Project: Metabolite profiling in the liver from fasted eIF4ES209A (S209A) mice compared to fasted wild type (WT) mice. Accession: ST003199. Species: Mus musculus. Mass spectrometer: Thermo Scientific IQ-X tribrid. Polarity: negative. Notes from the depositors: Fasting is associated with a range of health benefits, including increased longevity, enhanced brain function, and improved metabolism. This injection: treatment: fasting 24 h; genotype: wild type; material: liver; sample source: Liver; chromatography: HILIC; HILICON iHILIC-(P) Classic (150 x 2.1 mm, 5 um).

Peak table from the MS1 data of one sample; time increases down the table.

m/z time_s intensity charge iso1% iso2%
219.008 452 2.0e4 - - -
171.078 452 1.9e4 - - -
85.004 452 1.4e4 - - -
231.088 452 1.4e4 - - -
158.082 452 1.4e4 - - -
71.515 453 2.4e5 - - -
127.051 453 1.5e5 - - -
985.210 453 1.1e5 - - -
209.030 453 6.2e4 - - -
308.042 453 6.1e4 - - -
73.791 453 4.5e4 - - -
95.577 453 3.6e4 - - -
156.067 453 3.4e4 - - -
603.159 453 3.0e4 - - -
207.015 453 2.9e4 - - -
143.281 453 2.7e4 - - -
122.976 453 2.7e4 - - -
189.040 453 2.6e4 - - -
256.237 453 2.5e4 - - -
73.792 453 2.5e4 - - -
215.056 453 2.4e4 - - -
130.931 453 2.3e4 - - -
95.579 453 2.2e4 - - -
71.766 453 2.1e4 - - -
93.035 453 2.0e4 - - -
555.117 453 1.9e4 - - -
143.285 453 1.8e4 - - -
178.019 453 1.7e4 - - -
235.170 453 1.7e4 - - -
497.148 453 1.6e4 - - -
151.018 453 1.5e4 - - -
137.941 453 1.5e4 - - -
185.112 453 1.4e4 - - -
376.102 454 2.1e5 1 10 -
80.965 454 1.9e5 - - -
471.071 454 1.8e5 1 16 -
111.009 454 1.1e5 - - -
538.083 454 9.4e4 - - -
143.071 454 7.6e4 - - -
273.109 454 7.6e4 - - -
